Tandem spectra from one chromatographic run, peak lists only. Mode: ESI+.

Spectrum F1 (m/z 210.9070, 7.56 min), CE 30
162.047 316
149.059 794
147.050 685
128.019 999
120.856 257
110.009 282
105.004 482
86.993 447

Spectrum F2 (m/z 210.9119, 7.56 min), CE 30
162.029 239
149.060 690
147.050 378
128.019 999
121.915 184
113.894 214
110.009 375
109.101 224
96.018 193
82.959 185
69.877 181
64.993 222
62.887 190

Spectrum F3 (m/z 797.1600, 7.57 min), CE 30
753.048 136
640.787 139
635.612 124
551.587 119
513.177 124
472.943 113
471.887 121
305.027 113
227.200 157
103.959 115
97.076 999
82.955 102
64.082 100
61.997 120

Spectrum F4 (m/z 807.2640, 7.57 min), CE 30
699.692 999
573.652 544
450.291 474
377.354 452
374.866 465
332.296 470
321.891 516
319.971 504
304.219 557
273.139 471
252.230 516
240.772 585
159.869 454
90.030 479

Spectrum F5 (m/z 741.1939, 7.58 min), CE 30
415.036 56
359.028 427
344.976 181
299.061 999
285.009 95
281.050 163
239.094 239
225.042 179
221.084 82
167.055 475
149.045 246
114.074 63
91.058 438
73.047 407

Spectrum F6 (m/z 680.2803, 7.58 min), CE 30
509.594 346
299.061 999
270.866 275
228.278 328
192.062 336
167.056 397
109.102 440
100.112 481
73.047 333
57.983 296

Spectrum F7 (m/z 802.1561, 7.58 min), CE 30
724.978 797
613.378 737
552.402 999
426.444 658
218.177 702
103.093 643
84.021 637
77.060 750

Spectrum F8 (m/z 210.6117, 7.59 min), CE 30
169.034 401
168.076 670
149.060 490
147.050 563
128.019 999
110.009 516
105.034 405

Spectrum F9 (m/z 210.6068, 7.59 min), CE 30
193.134 320
168.076 558
149.060 844
128.019 999
112.945 325
110.009 376
108.867 302
72.047 343
59.901 430

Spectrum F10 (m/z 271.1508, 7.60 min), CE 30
271.151 999
229.104 156
229.001 156
226.765 81
211.094 119
173.123 87
163.995 114
150.940 80
95.094 80

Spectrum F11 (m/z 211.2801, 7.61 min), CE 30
169.034 240
151.075 249
149.059 588
147.050 576
143.056 205
128.019 999
110.075 209
110.009 315
105.034 400
105.003 259
100.080 229
80.076 194

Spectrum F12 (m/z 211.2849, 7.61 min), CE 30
200.095 255
161.833 311
149.060 890
148.010 232
147.050 606
146.030 278
128.019 999
118.087 290
110.009 612
105.034 424
105.004 245
93.084 240
86.993 628
64.078 228

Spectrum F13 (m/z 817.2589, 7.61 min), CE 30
714.029 38
699.616 50
641.342 38
499.538 36
384.325 45
383.256 31
381.323 37
313.027 31
227.875 33
210.781 31
128.973 36
116.107 69
59.061 999
58.066 65

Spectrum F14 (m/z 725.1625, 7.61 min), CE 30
415.036 97
359.028 480
355.069 80
344.975 152
299.061 999
285.009 112
281.050 183
239.094 308
225.043 195
221.084 104
167.055 447
149.044 275
91.058 383
73.047 379

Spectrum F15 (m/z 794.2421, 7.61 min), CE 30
771.680 594
760.742 653
532.998 644
408.131 609
222.105 484
201.816 620
193.166 634
161.959 485
97.076 999

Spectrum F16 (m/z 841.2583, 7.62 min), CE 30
765.671 11
698.786 18
583.064 11
366.043 10
167.147 11
160.031 10
83.061 999

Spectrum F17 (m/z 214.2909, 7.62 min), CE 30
191.023 999
161.960 228
139.153 218
88.076 237

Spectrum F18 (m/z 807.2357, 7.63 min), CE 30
700.003 981
699.943 999
695.838 730
610.075 795
516.709 765
436.431 791
379.740 675
314.715 730
208.857 692
200.222 674
177.039 778
114.107 689
103.087 667
103.081 744

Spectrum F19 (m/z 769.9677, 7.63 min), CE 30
529.600 131
311.996 145
210.257 999
210.244 843
93.993 137

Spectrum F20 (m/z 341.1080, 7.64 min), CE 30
341.108 19
299.061 999
299.033 20
292.875 14
281.051 170
280.274 14
242.254 14
211.908 45
211.895 81
176.082 12
174.111 12
146.913 13
91.058 33
73.047 17

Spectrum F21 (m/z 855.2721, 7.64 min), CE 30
699.426 92
657.448 81
626.203 84
549.235 96
395.117 94
297.109 89
295.913 86
129.936 73
97.076 999

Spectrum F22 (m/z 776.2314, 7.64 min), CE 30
359.027 542
355.069 999
341.017 270
299.061 481
285.009 602
281.050 314
266.998 123
225.043 124
223.063 371
211.988 101
167.055 112
149.045 317
91.058 226
73.047 985

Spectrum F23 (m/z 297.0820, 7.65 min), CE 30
283.029 652
281.050 999
242.942 370
171.090 407
100.076 929
100.037 381
91.058 405
60.067 389

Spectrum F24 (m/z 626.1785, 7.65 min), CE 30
597.022 314
497.367 260
410.961 271
369.085 369
299.061 999
285.009 378
271.173 240
225.041 395
223.063 587
130.099 239
116.032 215
96.961 248
84.050 236
77.037 233

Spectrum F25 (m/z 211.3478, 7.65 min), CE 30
165.061 388
149.059 716
147.050 553
146.129 221
128.019 999
110.009 450
105.033 349
105.003 223
96.855 214
69.064 212

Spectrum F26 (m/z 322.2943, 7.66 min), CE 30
299.061 999
281.051 114
213.023 38
212.219 38
212.209 82
212.195 207
212.164 39
203.237 32
180.204 32
151.096 48
124.879 37
103.974 40
89.060 77

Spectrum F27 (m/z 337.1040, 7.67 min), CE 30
337.103 999
316.384 96
285.971 111
241.110 95
194.110 88
144.143 90
127.948 91
119.934 94
116.897 94
115.894 100
63.059 93

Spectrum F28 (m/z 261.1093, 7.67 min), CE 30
261.109 999
211.770 240
195.119 50
192.940 47
62.982 52
54.036 33

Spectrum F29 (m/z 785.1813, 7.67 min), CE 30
698.740 544
698.672 999
532.604 496
513.383 469
498.861 503
225.894 659
214.102 501
203.781 593
83.061 974

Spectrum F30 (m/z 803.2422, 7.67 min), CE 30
683.368 906
668.594 873
556.767 999
450.096 853
354.653 898
298.362 868
276.977 798
168.160 922
107.087 838

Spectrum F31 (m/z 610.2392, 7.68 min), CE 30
553.866 304
464.269 247
355.069 999
299.062 478
245.289 274
225.043 392
223.063 530
201.084 240
161.040 277
92.999 255
61.993 318
50.979 254

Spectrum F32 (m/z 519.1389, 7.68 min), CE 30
359.028 140
344.977 253
299.061 999
281.052 217
265.883 77
250.006 77
212.819 587
187.098 77
179.120 69
167.055 482
154.879 74
149.045 250
91.058 232
73.047 262

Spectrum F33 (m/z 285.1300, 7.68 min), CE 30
285.130 379
268.978 727
243.083 540
225.042 353
212.808 999
212.796 285
201.036 266
189.102 523
97.076 722

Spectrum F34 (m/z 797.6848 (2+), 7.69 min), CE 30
1216.966 119
699.293 120
636.550 133
587.418 115
487.888 117
416.815 121
328.192 105
320.608 166
302.560 319
300.205 111
211.575 999

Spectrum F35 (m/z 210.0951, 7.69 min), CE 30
193.134 202
172.866 136
168.076 999
60.059 140
57.990 147
51.966 159

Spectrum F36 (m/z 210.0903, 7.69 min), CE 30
210.091 248
168.076 999
62.043 165
59.050 198

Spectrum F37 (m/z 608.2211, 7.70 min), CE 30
225.042 235
210.132 96
210.122 82
210.111 259
210.097 999
210.076 77
154.121 72
89.060 92

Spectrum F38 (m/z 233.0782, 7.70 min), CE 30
233.078 999
213.968 443
213.954 251
161.854 203
156.896 130

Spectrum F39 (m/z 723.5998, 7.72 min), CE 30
723.599 999
698.975 29
419.176 16
406.258 16
391.457 16
360.048 16
339.835 15
302.889 14
284.136 15
57.925 15

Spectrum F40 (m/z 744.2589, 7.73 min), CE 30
668.117 371
650.447 287
359.025 497
355.070 647
341.054 307
302.341 296
299.062 454
285.009 560
167.054 387
149.045 368
128.086 328
116.955 294
91.058 999
73.047 729

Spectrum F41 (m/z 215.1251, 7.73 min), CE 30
215.125 999
186.011 66
162.838 55
99.042 138
92.959 52

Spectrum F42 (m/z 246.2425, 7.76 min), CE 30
246.242 999
214.340 110
214.331 115
214.321 75
213.640 77
213.625 202
195.586 56
142.523 54
125.986 84
91.488 55
84.960 173
69.424 61
67.675 63
67.171 56

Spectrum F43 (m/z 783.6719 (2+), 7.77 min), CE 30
1539.275 186
917.038 168
707.514 155
700.036 167
615.354 173
401.352 649
400.812 157
384.326 999
302.569 328
302.546 267
254.461 178
214.352 165
214.339 254
214.329 308

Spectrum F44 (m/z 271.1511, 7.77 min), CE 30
271.151 999
230.247 37
229.143 53
229.105 173
214.103 207
211.931 37
211.093 144
206.107 44
167.104 85
137.067 39
126.102 41
63.901 39
59.888 37
55.004 46

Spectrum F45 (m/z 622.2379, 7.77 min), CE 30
603.295 301
594.569 289
548.849 270
544.325 331
450.697 272
429.284 301
407.476 262
355.070 645
354.655 300
299.062 999
225.043 747
79.039 250
65.962 241

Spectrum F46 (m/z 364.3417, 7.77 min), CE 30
345.008 346
223.846 334
220.976 347
151.096 701
89.060 999
76.099 334
68.073 334
55.946 304

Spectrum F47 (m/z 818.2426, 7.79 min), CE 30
679.584 494
624.515 430
359.029 999
344.976 527
201.166 470
169.881 412
116.107 990
91.058 560
88.873 467
73.047 541
60.081 684
58.066 601

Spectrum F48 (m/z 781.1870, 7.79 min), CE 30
728.935 719
699.012 999
669.488 810
424.835 797
415.141 766
401.198 712
380.129 669
363.154 748
282.197 640
225.909 688
169.089 614
128.883 764
122.991 618

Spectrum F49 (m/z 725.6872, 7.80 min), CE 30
645.628 211
546.661 120
414.345 132
384.325 287
381.383 655
381.173 128
364.356 150
294.214 122
218.876 149
211.111 999
211.098 415
104.936 119
100.112 225
79.899 117

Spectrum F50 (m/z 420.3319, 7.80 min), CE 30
340.291 91
245.012 97
199.054 92
192.788 85
171.137 999
78.884 97
64.074 81

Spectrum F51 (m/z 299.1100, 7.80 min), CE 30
299.109 999
147.063 438
111.092 839
109.102 409
106.005 380
96.890 364
56.985 390
56.911 380

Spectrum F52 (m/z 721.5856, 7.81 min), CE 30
721.583 999
610.250 198
451.041 189
437.356 265
329.679 201
316.899 190
266.060 188
239.891 185
132.895 256
68.955 183

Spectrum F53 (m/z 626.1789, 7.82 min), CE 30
505.834 185
504.696 170
369.085 302
355.068 311
344.929 180
313.076 246
299.362 173
299.061 999
285.010 220
281.052 195
225.043 253
223.064 838
114.006 172
91.058 231

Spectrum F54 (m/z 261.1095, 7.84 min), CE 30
261.109 999
212.004 171
192.940 25
167.036 20
142.107 20

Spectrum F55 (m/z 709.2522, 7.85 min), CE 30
409.414 974
381.384 859
345.176 777
146.172 620
138.129 621
100.112 999
93.892 605

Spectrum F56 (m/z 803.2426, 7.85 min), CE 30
779.226 309
670.999 386
662.454 337
648.573 317
501.528 325
384.326 392
325.716 347
216.768 352
212.823 912
212.810 999
91.058 305
60.004 361
56.057 278

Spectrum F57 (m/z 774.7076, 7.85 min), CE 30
699.979 153
508.195 149
412.358 173
401.353 163
384.324 187
310.953 131
264.206 119
184.073 226
141.963 123
139.868 132
126.059 124
82.944 122
80.004 119
74.097 999

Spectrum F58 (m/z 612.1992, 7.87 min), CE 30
496.138 447
355.068 999
299.061 967
223.063 496

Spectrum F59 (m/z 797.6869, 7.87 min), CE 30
645.075 61
590.094 60
470.842 62
426.438 63
395.464 61
386.025 67
380.674 55
299.976 59
263.751 62
212.763 442
212.753 88
186.186 62
97.076 999
76.052 59

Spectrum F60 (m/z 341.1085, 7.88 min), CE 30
299.061 999
249.113 193
211.947 701
211.929 262
138.129 158
90.977 178
81.993 175

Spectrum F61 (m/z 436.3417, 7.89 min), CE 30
413.264 188
365.858 175
211.051 193
210.991 280
210.977 360
210.960 999
210.929 253
161.935 240
149.023 300
128.052 195
115.025 189
101.855 193
81.009 176
64.078 190

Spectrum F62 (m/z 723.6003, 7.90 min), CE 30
723.599 999
699.558 42
667.502 26
632.073 22
499.147 23
447.949 25
438.335 31
397.178 22
182.177 21
144.925 23
59.032 25
52.912 28

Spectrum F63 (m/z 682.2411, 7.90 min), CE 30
646.632 201
382.386 514
381.383 753
365.360 105
364.357 168
359.027 138
355.069 361
299.061 108
285.008 193
277.110 350
225.042 999
100.112 520
91.058 141
73.047 106

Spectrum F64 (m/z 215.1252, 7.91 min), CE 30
215.125 999
211.072 633
147.876 49
145.893 65
114.905 47
99.042 145
95.086 60
51.021 54

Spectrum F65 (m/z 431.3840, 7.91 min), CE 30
344.975 257
211.020 299
211.002 999
210.985 239
182.065 211
100.123 208
91.058 397
73.047 435

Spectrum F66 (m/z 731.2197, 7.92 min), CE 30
420.307 999
384.325 959
213.142 856
185.985 905
102.021 850

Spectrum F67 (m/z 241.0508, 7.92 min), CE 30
241.050 863
213.751 361
184.143 147
177.008 999
162.992 263
118.849 180
72.987 190

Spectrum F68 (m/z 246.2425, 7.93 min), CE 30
246.242 999
198.886 61
143.996 65
112.941 48
96.883 41
84.960 149

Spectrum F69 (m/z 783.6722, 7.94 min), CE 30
694.448 86
648.659 81
647.039 90
640.253 74
620.920 83
612.598 72
401.353 115
390.209 76
384.326 150
275.787 87
254.320 76
213.899 140
213.886 196
83.061 999

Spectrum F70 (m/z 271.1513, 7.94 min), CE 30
271.151 999
229.104 171
229.001 43
214.102 183
211.094 122
209.095 35
189.102 39
188.813 33
177.970 32
167.104 41
163.019 37
139.856 36
94.936 36

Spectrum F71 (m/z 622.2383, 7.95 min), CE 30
466.414 355
418.250 438
355.071 785
299.062 999
225.042 571
223.064 392
213.010 383
88.002 321
72.099 390
61.986 333

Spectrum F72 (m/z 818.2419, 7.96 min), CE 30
812.605 629
678.156 613
568.873 512
476.743 500
418.993 812
408.894 580
338.908 515
318.178 541
285.009 827
167.055 686
116.107 496
91.058 830
73.047 999
58.066 522

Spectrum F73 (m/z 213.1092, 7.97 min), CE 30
213.111 999
194.184 323
162.992 474
109.870 310
100.938 294
88.076 553
63.893 304

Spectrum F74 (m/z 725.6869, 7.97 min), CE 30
695.764 429
487.294 441
384.326 532
381.382 999
368.855 421
203.762 433
197.083 542
192.852 444

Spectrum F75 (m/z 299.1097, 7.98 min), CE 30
299.110 999
214.234 360
212.786 358
193.245 359
153.127 343
124.087 347
111.092 564
101.101 323
100.952 382

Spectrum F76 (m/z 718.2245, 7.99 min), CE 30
699.040 492
574.608 382
388.823 400
384.325 884
332.742 390
331.272 341
237.012 366
185.000 357
161.876 419
127.930 339
89.060 999

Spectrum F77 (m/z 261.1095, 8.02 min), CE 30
261.110 999
212.011 40
211.998 149
192.164 24
188.170 24
139.929 23
68.931 23

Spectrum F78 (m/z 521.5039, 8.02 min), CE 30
521.502 999
410.041 140
69.045 722
63.974 129

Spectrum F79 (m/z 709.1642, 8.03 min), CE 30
661.065 999
514.870 942
499.838 883
413.380 893
274.140 878
232.151 965
220.833 830
64.079 975
50.011 870

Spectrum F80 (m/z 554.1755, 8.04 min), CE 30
285.011 172
236.736 151
210.269 999
210.254 208
210.242 152
134.864 136
98.081 151
94.972 117
76.884 138

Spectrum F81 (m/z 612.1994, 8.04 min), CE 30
299.060 999
173.888 433
118.085 537
110.102 432
82.921 470

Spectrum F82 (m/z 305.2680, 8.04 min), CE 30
258.246 175
211.936 240
211.924 999
121.127 167
112.094 185
102.120 163
89.060 420
82.024 161
57.070 281

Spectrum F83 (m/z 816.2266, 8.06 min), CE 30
586.724 292
411.094 325
340.302 294
337.216 299
337.077 483
263.059 403
157.095 278
143.038 284
140.102 269
116.107 999
67.003 268
64.079 251
58.066 598

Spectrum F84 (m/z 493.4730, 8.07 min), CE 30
493.472 999
375.708 73
355.042 89
320.318 77
226.016 80
174.191 72
69.045 550
63.973 73

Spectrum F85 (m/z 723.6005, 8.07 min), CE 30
723.600 999
699.147 25
583.526 23
527.781 29
443.782 22
331.242 21
198.899 18
169.908 21
116.002 21

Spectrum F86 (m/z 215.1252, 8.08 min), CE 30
215.125 999
212.801 57
209.769 57
164.991 71
137.096 66
129.894 59
99.042 126

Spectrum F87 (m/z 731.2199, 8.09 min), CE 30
716.957 176
603.749 181
384.752 168
347.300 162
312.725 159
213.188 163
210.912 845
210.899 999
161.879 171
88.905 138
62.910 124

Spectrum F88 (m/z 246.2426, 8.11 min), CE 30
246.242 999
176.143 50
162.820 48
157.172 51
84.960 152
50.996 47

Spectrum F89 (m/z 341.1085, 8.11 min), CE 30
299.061 999
281.050 264
275.114 129
201.046 141
193.970 137

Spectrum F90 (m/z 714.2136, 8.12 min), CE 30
699.802 300
513.208 173
302.561 999
247.435 166
225.569 170
172.650 162
161.869 185
132.482 166
70.788 162
64.354 183
50.239 150

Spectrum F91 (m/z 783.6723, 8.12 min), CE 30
682.590 76
453.742 66
384.326 216
380.409 80
282.811 66
178.075 64
158.116 69
116.001 61
109.852 70
83.061 999

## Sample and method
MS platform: Thermo Q Exactive HF-X Orbitrap
Run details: method: reversed phase C30, polarity switching; run type: pooled QC; sample source: Plasma VLDL Fraction; sec fraction: QC Pool; material: Blood (plasma); chromatography: Reversed phase; Thermo Accucore C30 (150 x 2.1 mm, 2.6 µm)
Data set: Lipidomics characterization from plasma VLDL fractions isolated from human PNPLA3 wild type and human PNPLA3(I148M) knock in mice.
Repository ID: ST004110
